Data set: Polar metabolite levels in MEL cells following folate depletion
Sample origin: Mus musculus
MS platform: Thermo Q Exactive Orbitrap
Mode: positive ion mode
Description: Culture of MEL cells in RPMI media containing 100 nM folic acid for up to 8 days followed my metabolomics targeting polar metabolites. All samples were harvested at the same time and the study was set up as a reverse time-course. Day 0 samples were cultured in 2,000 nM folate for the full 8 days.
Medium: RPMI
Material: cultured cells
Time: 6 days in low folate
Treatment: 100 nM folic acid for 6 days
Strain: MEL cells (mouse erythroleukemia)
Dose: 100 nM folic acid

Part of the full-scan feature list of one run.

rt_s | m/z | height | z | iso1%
568 | 376.539 | 1.1e5 | - | -
568 | 339.060 | 1.0e5 | - | -
568 | 378.032 | 1.0e5 | - | -
568 | 411.033 | 9.5e4 | - | -
568 | 350.120 | 8.4e4 | - | -
568 | 532.385 | 7.4e4 | - | -
569 | 361.183 | 4.4e5 | 1 | 5
570 | 492.112 | 7.6e5 | - | -
570 | 323.144 | 5.7e5 | 1 | 20
570 | 394.078 | 4.7e5 | - | -
570 | 483.109 | 4.5e5 | 1 | 8
570 | 442.089 | 2.9e5 | - | -
570 | 233.076 | 2.9e5 | - | -
570 | 392.021 | 2.7e5 | 1 | 25
570 | 256.013 | 2.0e5 | - | -
570 | 225.072 | 1.9e5 | - | -
570 | 423.110 | 1.7e5 | - | -
570 | 495.101 | 1.6e5 | - | -
570 | 405.143 | 1.4e5 | - | -
570 | 365.105 | 1.3e5 | - | -
570 | 386.093 | 1.2e5 | - | -
570 | 458.062 | 1.2e5 | - | -
570 | 450.104 | 1.0e5 | - | -
570 | 373.047 | 1.0e5 | - | -
570 | 313.011 | 1.0e5 | - | -
570 | 347.039 | 1.0e5 | - | -
570 | 456.208 | 1.0e5 | - | -
570 | 345.126 | 1.0e5 | - | -
570 | 303.061 | 9.4e4 | - | -
570 | 304.113 | 9.2e4 | - | -
570 | 515.092 | 9.0e4 | - | -
570 | 393.082 | 8.9e4 | - | -
570 | 396.027 | 8.2e4 | - | -
570 | 321.034 | 7.6e4 | - | -
570 | 318.106 | 7.6e4 | - | -
570 | 323.029 | 7.5e4 | - | -
570 | 461.015 | 7.5e4 | - | -
572 | 351.056 | 1.8e5 | - | -
573 | 113.023 | 5.7e5 | - | -
573 | 382.042 | 5.0e5 | - | -
573 | 190.071 | 3.4e5 | - | -
573 | 365.130 | 2.1e5 | - | -
573 | 317.078 | 1.7e5 | - | -
573 | 373.037 | 1.7e5 | - | -
573 | 255.058 | 1.7e5 | - | -
573 | 263.087 | 1.6e5 | - | -
573 | 360.150 | 1.5e5 | - | -
573 | 412.138 | 1.4e5 | - | -
573 | 416.067 | 1.4e5 | - | -
573 | 331.061 | 1.4e5 | - | -
573 | 253.065 | 1.4e5 | - | -
573 | 523.072 | 1.4e5 | - | -
573 | 404.112 | 1.3e5 | - | -
573 | 287.096 | 1.0e5 | - | -
573 | 396.988 | 9.2e4 | - | -
573 | 383.112 | 9.2e4 | - | -
573 | 395.028 | 8.3e4 | - | -
573 | 279.686 | 8.3e4 | - | -
573 | 389.011 | 8.3e4 | - | -
573 | 292.972 | 8.0e4 | - | -
573 | 387.070 | 7.1e4 | - | -
574 | 276.998 | 4.3e5 | - | -
574 | 379.087 | 4.2e5 | 1 | 22
574 | 365.012 | 1.7e5 | - | -
574 | 369.085 | 7.8e4 | - | -
575 | 377.087 | 7.4e5 | - | -
575 | 360.060 | 6.9e5 | - | -
575 | 222.097 | 5.5e5 | - | -
575 | 171.149 | 4.3e5 | - | -
575 | 399.012 | 3.9e5 | 1 | 15
575 | 377.029 | 3.7e5 | - | -
575 | 144.065 | 2.9e5 | - | -
575 | 102.128 | 2.9e5 | - | -
575 | 281.062 | 1.8e5 | - | -
575 | 91.058 | 1.8e5 | - | -
575 | 272.043 | 1.6e5 | - | -
575 | 398.016 | 1.2e5 | - | -
575 | 420.331 | 1.0e5 | - | -
575 | 348.044 | 1.0e5 | - | -
575 | 332.077 | 9.8e4 | - | -
575 | 279.118 | 7.3e4 | - | -
576 | 266.087 | 2.7e5 | - | -
577 | 551.073 | 6.2e5 | - | -
577 | 111.008 | 4.4e5 | - | -
577 | 264.107 | 3.2e5 | - | -
579 | 252.071 | 7.9e5 | - | -
579 | 200.076 | 5.5e5 | - | -
579 | 207.061 | 5.5e5 | - | -
579 | 291.064 | 5.1e5 | - | -
579 | 482.107 | 4.2e5 | - | -
579 | 326.108 | 2.6e5 | - | -
579 | 333.076 | 2.0e5 | - | -
579 | 114.091 | 1.9e5 | - | -
579 | 406.114 | 1.6e5 | - | -
581 | 384.114 | 3.1e5 | - | -
582 | 76.020 | 7.7e5 | - | -
582 | 77.022 | 6.4e5 | - | -
582 | 142.032 | 3.7e5 | - | -
582 | 282.081 | 3.7e5 | - | -
582 | 162.076 | 3.5e5 | - | -
